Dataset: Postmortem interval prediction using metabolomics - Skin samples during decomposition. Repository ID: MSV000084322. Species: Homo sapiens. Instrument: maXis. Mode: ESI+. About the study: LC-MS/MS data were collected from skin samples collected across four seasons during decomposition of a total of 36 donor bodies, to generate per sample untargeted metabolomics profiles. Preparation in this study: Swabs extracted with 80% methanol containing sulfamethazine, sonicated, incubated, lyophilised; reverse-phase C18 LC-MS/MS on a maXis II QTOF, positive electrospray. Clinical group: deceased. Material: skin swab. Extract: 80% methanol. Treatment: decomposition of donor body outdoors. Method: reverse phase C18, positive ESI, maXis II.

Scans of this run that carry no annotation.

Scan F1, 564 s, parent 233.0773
233.078:999 157.127:41

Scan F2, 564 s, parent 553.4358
553.436:999 299.255:586 537.497:280 197.153:236 281.249:229 263.238:194 537.426:181 551.427:165 142.131:139 300.263:137 253.249:136 191.155:126 178.115:125 123.119:115 199.164:114 277.207:114 194.060:112 151.091:110 179.149:99 171.064:95 245.227:95 196.175:92 270.273:90 211.167:84 265.275:84 182.148:81 246.225:79 281.154:77

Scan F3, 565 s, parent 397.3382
397.333:999 395.371:384 123.116:292 395.303:269 107.092:258 163.131:242 95.085:238 159.119:211 334.180:211 261.259:200 337.077:200 339.162:192 377.252:192 174.136:188 211.802:188 171.038:169 195.123:165 105.033:154 189.027:154 191.175:154 289.272:150 231.021:135 379.347:127 338.101:115 247.241:92 147.081:65

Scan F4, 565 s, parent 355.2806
355.276:999 269.185:197 222.052:160 353.276:120 353.207:77 274.813:37

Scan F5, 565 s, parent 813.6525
813.654:999 811.570:301 529.351:166 811.667:153 796.550:145 157.124:137 328.246:137 312.179:135 411.373:135 810.697:135 211.160:122 233.169:122 810.554:122 517.315:120 115.080:118 284.244:118 201.157:112 233.038:112 291.199:112 371.250:110 403.264:110 461.250:110 557.389:110 99.075:108 117.068:108 503.293:108 175.123:104 344.164:104

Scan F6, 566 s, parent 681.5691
681.563:999 365.131:413 679.544:246 337.107:178 366.138:143 401.230:51 678.542:34 338.112:33 247.163:31 339.107:27 195.102:26 97.065:21 208.088:21 181.108:20 365.997:20 439.276:20 283.167:19 220.137:18 678.496:18 348.679:17 301.254:17 313.238:17 265.138:17 411.333:16 86.096:16 337.012:16 199.139:15 388.211:14

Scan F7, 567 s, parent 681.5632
681.562:999 365.138:516 337.105:296 366.138:214 679.549:192 679.515:183 338.099:63 678.538:46 283.260:44 337.044:32 678.681:30 367.134:29 366.047:27 271.242:26 109.101:26 369.326:25 401.227:25 551.459:25 662.514:25 285.261:24 270.129:24 443.363:24 625.357:24 203.145:23 261.094:23 425.354:23 644.473:21 227.212:21

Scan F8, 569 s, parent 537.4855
537.478:999 265.267:231 336.797:231 489.807:217 518.470:214 283.269:189 282.287:173 123.116:159 520.473:159 520.500:142 107.078:139 337.109:139 257.244:120 266.100:117 407.282:117 165.086:111 231.783:109 109.108:97 246.795:97 419.108:97 497.308:92 159.121:89 408.814:86 301.309:83 250.178:81 263.233:81 535.330:81 262.219:78

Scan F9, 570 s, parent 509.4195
237.138:999 274.777:999 506.462:999 128.064:879 291.224:859 392.379:759 297.226:699 506.503:539

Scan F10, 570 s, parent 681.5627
681.566:999 365.136:528 337.106:202 366.137:142 679.555:129 401.228:54 338.106:46 366.099:40 307.248:35 285.243:34 117.089:29 232.134:28 399.205:28 425.393:28 337.001:26 429.264:26 678.556:25 165.082:24 284.263:24 633.656:23 576.432:22 643.456:22 283.257:22 303.106:21 453.304:20 506.452:20 380.264:19 400.286:19

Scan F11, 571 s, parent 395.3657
395.370:999 337.094:396 393.227:386 379.328:288 95.082:271 377.321:271 393.358:261 155.088:239 183.113:233 239.178:233 226.050:228 226.960:228 297.244:228 361.234:201 154.154:174 301.303:174 377.265:65 336.158:60

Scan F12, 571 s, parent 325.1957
325.199:999 167.084:230 233.032:216 181.186:209 281.901:203 279.212:172 321.817:64

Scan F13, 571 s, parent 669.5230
669.519:999 667.548:342 309.258:144 666.570:133 667.473:130 652.561:124 667.413:121 359.147:117 325.205:113 296.187:108 326.198:106 125.060:101 253.193:99 297.251:99 239.164:97 666.539:97 365.234:95 439.314:88 317.163:86 365.128:83 449.331:81 300.128:79 483.284:77 389.291:74 286.011:72 651.515:72 387.178:70 513.348:70

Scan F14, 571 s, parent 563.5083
563.505:999 265.247:156 211.162:152 297.232:146 179.184:137 251.106:137 261.117:135 309.296:125 263.241:114 163.149:110 129.088:108 544.522:106 415.293:99 561.436:97 448.387:95 261.094:91 298.282:91 389.293:91 305.169:85 381.362:85 365.129:78 327.337:76 547.484:74 379.253:65 337.112:61 149.099:55 545.271:55 560.385:53

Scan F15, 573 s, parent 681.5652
681.564:999 365.135:545 366.141:178 337.110:158 337.082:142 679.517:101 679.552:65 678.557:56 361.245:55 243.105:51 338.108:49 269.089:37 424.309:36 365.060:34 125.080:33 267.167:33 399.301:32 664.466:32 307.266:31 366.069:30 394.212:29 386.246:28 231.129:26 254.190:26 407.359:26 643.487:26 161.135:26 584.387:26

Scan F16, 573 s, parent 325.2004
284.917:999 267.137:729

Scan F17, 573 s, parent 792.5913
792.586:999 309.281:200 309.259:190 790.696:173 273.211:153 310.255:118 116.077:109 789.535:101 482.317:99 510.298:95 255.207:93 554.352:90 117.081:89 283.265:89 280.243:86 265.175:83 411.258:83 788.871:83 157.091:80 175.092:80 353.304:80 525.499:80 689.520:80 319.202:78 790.621:78 311.218:77 255.231:75 757.491:72

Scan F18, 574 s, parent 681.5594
681.563:999 365.131:474 337.104:309 366.127:97 679.535:85 338.108:54 361.230:36 679.459:36 678.544:35 400.222:30 401.228:29 365.046:28 95.088:24 139.109:23 309.218:21 166.132:20 455.058:20 379.235:20 217.152:19 167.112:19 397.276:19 678.586:19 354.837:19 410.356:19 309.274:18 337.012:18 337.203:18 525.269:18

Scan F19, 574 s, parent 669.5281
669.526:999 365.133:290 667.530:268 666.571:120 469.347:104 301.137:92 652.576:89 172.111:87 277.181:87 208.040:84 165.078:82 383.184:82 541.382:82 264.274:79 323.201:79 297.235:77 653.583:76 326.198:74 666.536:72 429.367:71 296.209:69 271.222:66 354.094:66 233.087:64 367.301:64 387.165:64 506.246:64 344.263:63

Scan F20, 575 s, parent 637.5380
637.532:999 635.537:156 634.499:76 297.234:56 111.121:49 195.114:49 396.266:47 599.463:46 317.214:44 239.139:40 381.281:39 327.214:37 132.056:37 338.108:36 163.151:35 617.598:35 279.179:35 227.087:34 307.179:34 295.217:33 309.275:33 159.006:33 395.078:33 364.369:31 323.270:31 439.353:31 635.044:31 141.879:30

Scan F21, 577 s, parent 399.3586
399.359:999 397.355:169 163.145:143 177.129:101 259.197:101 381.363:100 133.097:98 147.099:92 95.084:86 355.081:83 304.301:81 185.121:79 174.125:77 243.206:77 97.067:73 218.197:68 182.071:64 173.136:58 303.292:54 178.166:36

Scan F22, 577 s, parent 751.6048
751.599:999 227.196:146 748.573:125 149.126:85 253.212:84 325.188:83 467.375:83 749.567:79 197.085:75 227.112:74 197.116:72 232.217:72 235.124:69 185.013:67 748.503:67 123.084:66 147.121:62 323.244:61 484.341:61 492.393:61 713.517:58 239.020:57 426.344:56 335.213:55 548.412:53 469.371:51 265.246:50 312.277:50

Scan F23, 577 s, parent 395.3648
395.368:999 215.184:324 393.350:294 213.169:245 378.314:238 93.063:226 129.068:222 195.118:207 159.125:196 253.127:192 329.309:185 141.126:173 285.263:170 393.224:166 213.144:158 337.052:151 265.290:136 233.227:132 337.109:132 338.058:132 367.214:102 338.097:98 377.238:94 377.316:64 245.058:41 252.168:41

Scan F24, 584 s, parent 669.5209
669.528:999 667.544:203 441.319:160 566.207:136 636.572:103 137.129:96 269.068:95 297.170:91 282.290:88 342.047:88 667.474:81 603.488:79 631.549:79 173.130:74 299.214:74 514.378:70 634.491:70 650.596:70 650.617:70 667.440:70 441.264:69 526.382:67 651.593:67 191.185:65 261.157:64 280.258:58 437.298:58 559.362:58

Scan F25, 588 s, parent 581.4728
581.472:999 579.499:96 337.100:89 579.467:71 283.253:61 306.095:58 292.287:51 578.495:46 351.216:44 528.489:44 562.500:42 250.256:39 365.133:38 171.069:35 338.326:33 431.340:32 579.331:30 560.466:24 579.415:19

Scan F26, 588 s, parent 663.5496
663.543:999 486.830:111 164.109:85 149.098:75 221.110:75 603.501:75 283.254:67 284.250:64 271.239:62 551.309:61 383.182:60 229.145:57 311.281:56 419.298:56 661.451:54 349.157:51 345.176:46 501.589:46 365.116:42 609.594:42 325.211:40 403.254:39 312.300:37 660.511:37 604.507:35 227.196:31 280.142:31 657.042:31

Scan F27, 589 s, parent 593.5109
593.512:999 591.511:183 365.221:93 251.113:82 270.201:78 359.185:78 423.266:78 485.230:69 576.549:69 591.427:65 214.153:63 249.190:60 411.364:60 259.197:59 303.201:57 337.113:57 318.089:55 379.204:52 509.431:48 309.275:42 558.488:35 590.474:35 572.452:27 211.088:22

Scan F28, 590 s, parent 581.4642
579.465:999 111.115:880 579.434:725 262.231:583 267.159:571 561.558:547 563.530:464 321.278:440 578.332:333 562.472:297 564.531:274 395.728:238 578.572:226

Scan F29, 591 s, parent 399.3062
399.305:999 231.210:223 233.084:223 328.917:197 397.299:159 397.370:159 236.021:154 85.089:150 97.103:137 337.094:129 381.386:107 338.090:81 341.378:60 389.876:56 393.187:56 313.172:47

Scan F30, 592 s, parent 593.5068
593.510:999 591.484:139 337.104:113 233.117:95 178.100:65 297.234:55 254.200:51 365.141:50 449.305:50 340.225:45 365.121:44 259.250:40 285.153:38 324.936:37 590.494:37 511.294:36 410.323:35 253.145:34 381.152:16

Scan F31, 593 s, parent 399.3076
399.309:999 97.095:168 397.375:137 155.087:132 100.125:107 193.088:107 381.328:107 338.115:103 307.300:96 375.164:90 107.087:78 315.887:67

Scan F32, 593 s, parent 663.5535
663.557:999 338.116:209 661.516:186 325.219:143 661.594:143 206.125:141 365.113:129 233.171:117 269.258:115 602.543:115 661.363:106 364.099:102 283.270:94 346.137:90 638.192:88 163.151:86 397.159:82 219.201:72 337.104:72 316.841:70 505.226:70 661.430:65 391.307:63 475.349:61 389.301:51 345.185:49 660.537:47 365.147:45

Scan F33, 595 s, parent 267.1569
267.156:999 249.137:84

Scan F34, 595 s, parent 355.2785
355.281:999 283.859:108 218.909:105 184.886:99 263.097:97 216.921:72 160.889:70 218.090:70

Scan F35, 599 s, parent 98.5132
90.949:999 89.005:636 97.012:182

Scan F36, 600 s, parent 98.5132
97.007:999 87.003:863 96.011:652 88.955:559 90.952:483 90.943:457
